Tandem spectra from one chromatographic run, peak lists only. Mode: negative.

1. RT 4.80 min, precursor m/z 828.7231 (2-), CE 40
small [up to 15%] | 183.053 221.065 242.044 268.059 278.571 304.961 348.047 604.986 769.207 819.715 1577.777
medium [15 to 50%] | 140.011 182.021 719.189 768.702 828.715
large [over 50%] | 217.715 718.691

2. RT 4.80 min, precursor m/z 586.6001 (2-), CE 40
medium [15 to 50%] | 90.911 103.583 114.994
large [over 50%] | 111.018 112.633 131.083 155.365 158.924 186.746 217.679 217.695 217.738 224.746 224.767 230.856 300.042 413.908 487.985 490.332 564.600 565.105 586.604

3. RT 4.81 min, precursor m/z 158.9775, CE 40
small [up to 15%] | 68.994 70.998 86.992 92.995 97.065 114.987 131.984 158.976
medium [15 to 50%] | 102.987
large [over 50%] | 130.982

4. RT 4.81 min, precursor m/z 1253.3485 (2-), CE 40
small [up to 15%] | 182.021 221.068 222.842 242.045 268.059 359.700 605.173 709.200 778.792 1043.300 1043.808 1203.328 1235.342 1235.839 1245.337 1556.990
medium [15 to 50%] | 1244.342 1244.841
large [over 50%] | 1253.347

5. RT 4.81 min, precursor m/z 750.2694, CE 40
medium [15 to 50%] | 78.958 235.901 262.111 334.243
large [over 50%] | 128.034

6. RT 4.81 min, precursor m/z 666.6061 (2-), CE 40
small [up to 15%] | 99.007 109.786 115.759 128.623 137.332 174.980 182.020 245.979 266.607 323.032 346.055 533.907 606.645 829.207 919.236 1028.187
medium [15 to 50%] | 96.968 111.018 153.029 211.000 217.047 261.073 303.447 666.611 694.643
large [over 50%] | 134.046 217.083 556.643

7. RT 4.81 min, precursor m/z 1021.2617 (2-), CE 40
small [up to 15%] | 148.857 175.092 183.025 224.747 224.770 230.433 286.346 330.031 348.048 352.113 363.474 456.580 648.063 962.247 1233.508 1329.968
medium [15 to 50%] | 182.022 242.043 921.244 921.729 971.749 1012.253 1012.755
large [over 50%] | 140.010 971.253 1021.255

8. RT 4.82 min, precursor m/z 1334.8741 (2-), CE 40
small [up to 15%] | 219.959 242.043 242.434 662.964 681.622 826.774 1094.319 1124.337 1124.840 1228.948 1284.360 1316.334 1316.861 1317.375 1622.458 2302.822
medium [15 to 50%] | 219.985 1325.869 1326.381
large [over 50%] | 1325.367 1334.875

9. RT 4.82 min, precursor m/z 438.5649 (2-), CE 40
small [up to 15%] | 96.968 110.035 140.483 211.000 303.452 323.029 438.568 572.120 766.124
medium [15 to 50%] | 78.958
large [over 50%] | 111.019 134.046

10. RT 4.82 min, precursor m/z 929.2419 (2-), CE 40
small [up to 15%] | 161.044 182.022 218.699 221.066 242.043 243.048 268.059 383.120 545.167 707.223 770.206 788.223 788.717 819.243 819.737 829.227 861.223 869.253 869.750 870.228 870.749 879.733 911.230 911.732 920.738 921.255 1256.370 1281.648 1316.385 1317.414 1598.445 1599.418
medium [15 to 50%] | 140.011 879.237 920.235
large [over 50%] | 929.244

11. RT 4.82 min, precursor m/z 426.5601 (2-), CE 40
small [up to 15%] | 62.291 69.090 72.743 86.169 96.968 105.819 110.035 211.001 303.444 347.720 426.562 742.107
medium [15 to 50%] | 78.958
large [over 50%] | 111.019

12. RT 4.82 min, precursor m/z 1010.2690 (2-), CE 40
small [up to 15%] | 138.979 182.021 221.065 242.043 243.045 268.059 383.121 545.172 770.205 800.224 869.268 900.273 900.768 901.260 910.261 910.761 950.268 951.253 951.755 960.755 961.264 992.263 992.757 1002.269 1478.437 1479.453 1682.327 1760.475 1794.234 2005.740
medium [15 to 50%] | 140.011 217.495 960.259 1001.264 1001.767
large [over 50%] | 1010.268

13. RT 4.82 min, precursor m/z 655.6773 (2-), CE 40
small [up to 15%] | 119.557 189.058 221.066 356.899 665.824
medium [15 to 50%] | 101.023 113.023 182.022 186.033 218.491 218.519 242.044 465.629 474.633 496.143 506.125 606.176 668.186 707.227 992.297
large [over 50%] | 99.007 140.011 495.640 605.669 655.680

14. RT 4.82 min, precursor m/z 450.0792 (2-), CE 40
small [up to 15%] | 96.968 107.035 110.035 211.001 218.400 218.427 253.217 346.058 572.115 595.143 766.119
medium [15 to 50%] | 78.958 111.019 450.079
large [over 50%] | 134.046

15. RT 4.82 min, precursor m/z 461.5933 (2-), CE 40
small [up to 15%] | 96.968 107.035 211.000 218.443 328.045 346.056 461.593 595.141 789.140
medium [15 to 50%] | 78.958
large [over 50%] | 134.046

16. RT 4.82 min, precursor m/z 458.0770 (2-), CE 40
small [up to 15%] | 72.907 74.721 99.235 133.015 150.042 158.139 211.002 224.745 224.768
medium [15 to 50%] | 78.958 218.441 458.081
large [over 50%] | 111.019 134.046

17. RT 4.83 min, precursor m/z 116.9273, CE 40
small [up to 15%] | 73.028 100.925
medium [15 to 50%] | 99.925
large [over 50%] | 116.928

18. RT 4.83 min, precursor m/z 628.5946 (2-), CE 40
small [up to 15%] | 86.775 109.624 116.834 174.979 192.990 328.047 388.906 633.098 663.993 719.950 1071.167 1116.294
medium [15 to 50%] | 96.969 154.061 158.924 211.001 217.666 535.073
large [over 50%] | 111.019 134.046 186.033 217.692 628.593

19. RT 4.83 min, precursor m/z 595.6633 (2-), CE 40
small [up to 15%] | 88.039 96.968 111.019 127.050 128.033 145.061 154.098 159.076 176.935 207.074 213.575 225.087 272.957 303.454 305.016 323.026 384.983 402.994 414.689 442.192 515.160 586.663 587.157 603.262 676.098 788.336
medium [15 to 50%] | 134.046 158.924
large [over 50%] | 595.663

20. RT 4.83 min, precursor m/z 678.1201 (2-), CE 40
small [up to 15%] | 96.968 107.035 111.019 135.050 158.924 174.041 174.980 190.361 211.001 222.972 222.995 262.079 272.959 346.055 634.070 652.082 748.110 1095.167
medium [15 to 50%] | 217.047 217.084 261.074 678.117
large [over 50%] | 134.046

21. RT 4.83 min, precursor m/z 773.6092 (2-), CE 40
medium [15 to 50%] | 111.019 155.142 158.925 181.845 196.009 243.995 511.769 653.754 1111.609 1361.654
large [over 50%] | 134.046 170.038 211.000 303.450 323.027 688.089 773.609

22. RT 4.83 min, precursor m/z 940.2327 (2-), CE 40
small [up to 15%] | 130.480 177.542 204.006 311.515 362.051 383.118 413.964 695.026 831.222 891.241 931.223 931.727 1452.671
medium [15 to 50%] | 134.046 211.001 242.043 303.454 840.219 881.237 890.728
large [over 50%] | 140.011 182.021 890.226 940.221

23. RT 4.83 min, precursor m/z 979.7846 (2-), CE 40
small [up to 15%] | 143.033 221.067 242.045 263.075 287.557 303.465 383.118 441.691 652.426 668.184 697.174 798.744 820.259 929.261 930.779 971.270 1136.340
medium [15 to 50%] | 140.011 182.022 819.748 920.769 930.279
large [over 50%] | 929.768 979.782

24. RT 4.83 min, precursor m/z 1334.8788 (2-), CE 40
small [up to 15%] | 221.065 224.746 224.767 242.043 265.271 268.059 383.119 521.540 522.344 545.171 713.495 1094.308 1124.325 1124.846 1158.609 1265.356 1265.857 1275.349 1284.360 1284.853 1316.380 1316.864 1326.389
medium [15 to 50%] | 1325.369
large [over 50%] | 1325.873 1334.872

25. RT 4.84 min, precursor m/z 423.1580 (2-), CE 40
medium [15 to 50%] | 69.049 81.932 83.873 114.064 153.408 157.826 259.255 274.549 281.920
large [over 50%] | 128.034 227.201 303.439 374.645 577.142 694.719

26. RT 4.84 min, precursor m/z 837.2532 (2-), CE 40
small [up to 15%] | 125.023 131.034 143.034 159.029 179.055 515.160 544.164 565.168 596.187 616.185 616.686 625.688 677.716 697.715 706.219 707.226 728.223 777.233 777.735 778.242 828.746 869.278 1031.334
medium [15 to 50%] | 161.045 221.066 383.119 545.171 625.192 646.698 677.215 697.212 727.724 828.248
large [over 50%] | 646.197 727.223 837.253

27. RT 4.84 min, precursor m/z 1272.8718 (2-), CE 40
small [up to 15%] | 179.055 182.021 221.066 242.044 268.058 383.119 506.127 545.171 668.178 707.227 830.230 869.278 974.281 992.297 1062.836 1154.342 1173.838 1203.860 1204.347 1213.853 1214.351 1214.864 1224.334 1264.868 1298.389 1316.391 1460.433 1640.502
medium [15 to 50%] | 1172.856 1173.344 1223.858 1263.866 1264.360
large [over 50%] | 1222.865 1223.366 1272.871

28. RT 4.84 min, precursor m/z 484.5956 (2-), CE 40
small [up to 15%] | 115.849 133.015 211.001 303.437 735.830 938.498
medium [15 to 50%] | 78.957 96.968 150.041 164.057
large [over 50%] | 134.046 484.595

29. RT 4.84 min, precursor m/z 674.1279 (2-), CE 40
small [up to 15%] | 101.023 103.616 107.035 113.023 158.925 161.045 174.980 179.056 221.066 303.442 305.019 328.045 346.056 383.119 463.141 515.165 544.162 545.173 599.123 633.094 634.077 697.513 707.228 714.182
medium [15 to 50%] | 96.968 99.007 211.001 484.145 615.179 616.098 616.594 617.100
large [over 50%] | 111.019 134.046 565.167 674.127

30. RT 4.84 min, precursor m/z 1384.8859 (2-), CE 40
small [up to 15%] | 221.067 268.059 303.460 344.076 383.121 545.170 707.226 869.279 1094.829 1115.846 1124.333 1124.834 1253.853 1254.355 1254.870 1275.383 1315.347 1315.863 1316.364 1325.368 1325.884 1334.371 1334.881 1335.384 1367.367 1376.878 2508.696
medium [15 to 50%] | 242.043 1366.373 1366.869 1376.376
large [over 50%] | 1375.381 1375.880 1384.884

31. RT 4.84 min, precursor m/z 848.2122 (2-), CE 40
small [up to 15%] | 117.018 139.000 143.033 153.015 181.010 221.065 242.043 243.048 303.440 383.123 387.090 405.101 545.182 567.156 608.155 657.188 681.040 688.209 707.700 738.714 789.208 798.703 830.221 839.705 1094.310 1154.346
medium [15 to 50%] | 182.021 217.788 707.196 738.217 788.728 798.211 839.211
large [over 50%] | 140.011 788.222 848.215

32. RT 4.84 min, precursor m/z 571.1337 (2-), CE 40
small [up to 15%] | 93.432 96.968 112.800 135.894 158.924 211.001 217.740 217.784 224.768 402.993 542.558 747.742 767.499
medium [15 to 50%] | 111.018
large [over 50%] | 134.046 571.134

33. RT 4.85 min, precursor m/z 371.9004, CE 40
medium [15 to 50%] | 58.102 59.285 119.335 125.535 161.473 166.689 191.375 199.550
large [over 50%] | 66.634 103.919 143.778 194.446 235.924 303.457

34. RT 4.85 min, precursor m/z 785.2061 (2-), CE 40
small [up to 15%] | 158.213 162.981 285.058 302.778 303.431 513.454 549.142 567.149 674.653 675.163 724.663 725.175 856.819 1205.235 1315.374 1536.450
medium [15 to 50%] | 113.023 139.000 153.016 181.011 225.037 243.048 303.466 387.091 405.103 626.169 657.188 696.159 707.697 1415.390 1535.425
large [over 50%] | 707.197

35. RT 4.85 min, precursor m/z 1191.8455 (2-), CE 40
small [up to 15%] | 179.055 182.021 221.066 242.043 268.059 383.119 506.127 545.172 650.177 668.181 707.224 830.232 869.280 974.277 981.797 992.289 1072.803 1082.823 1092.325 1092.829 1122.824 1132.833 1133.326 1136.331 1142.798 1154.337 1183.331 1183.820 1298.385 1316.395 1478.439
medium [15 to 50%] | 1091.828 1142.329 1182.840
large [over 50%] | 1141.839 1191.848

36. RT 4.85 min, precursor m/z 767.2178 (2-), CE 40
small [up to 15%] | 113.023 117.018 139.001 140.011 153.016 161.045 165.016 181.011 195.028 221.067 225.038 303.447 383.121 387.087 405.098 545.166 567.155 576.159 576.668 607.184 708.206 717.185 729.208
medium [15 to 50%] | 243.048 626.168 626.672 657.187 657.688 707.696
large [over 50%] | 707.196

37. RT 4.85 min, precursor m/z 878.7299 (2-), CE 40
small [up to 15%] | 125.023 129.018 139.001 161.045 181.011 221.066 243.049 276.025 303.450 383.122 405.100 510.098 528.111 545.172 668.681 690.161 719.703 820.217 829.730 870.231
medium [15 to 50%] | 182.021 242.044 268.059 348.047 719.193 769.199 818.711 819.214 819.712 829.223 869.717
large [over 50%] | 140.011 718.691 768.700 828.721 878.727

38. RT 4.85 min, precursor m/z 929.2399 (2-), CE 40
small [up to 15%] | 131.034 153.016 161.044 181.010 218.139 221.066 225.038 242.043 243.048 268.059 383.118 545.172 719.198 738.216 788.224 788.725 819.749 829.223 830.229 869.744 870.226 870.724 879.734 911.239 911.733 920.740 921.246 1316.390 1317.396
medium [15 to 50%] | 182.022 819.240 869.251 879.236 920.238
large [over 50%] | 140.011 929.243

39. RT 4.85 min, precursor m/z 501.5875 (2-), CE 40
small [up to 15%] | 79.656 83.086 147.148 152.055 157.054
medium [15 to 50%] | 96.968 110.035 211.001 217.047 303.448 501.591
large [over 50%] | 78.958 111.019 134.046 217.082 261.073

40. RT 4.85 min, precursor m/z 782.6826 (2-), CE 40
small [up to 15%] | 113.023 172.953 184.953 214.964 303.442 306.976 333.999 463.143 496.049 520.617 541.619 591.621 592.128 601.640 623.156 652.151 701.651 724.167 760.143 774.175 923.201 1084.243 1246.301
medium [15 to 50%] | 171.946 622.642 651.645 673.152 722.658 723.159 723.673 732.673 733.177 773.680 922.196
large [over 50%] | 672.653 782.685

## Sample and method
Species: Edwardsiella tarda
Acquired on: Agilent 6470A
This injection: time: 5 h; medium: M9 minimal medium; material: Bacterial cells; treatment: control (no arginine); strain: ATCC 15947; sample source: Wild-type
Dataset: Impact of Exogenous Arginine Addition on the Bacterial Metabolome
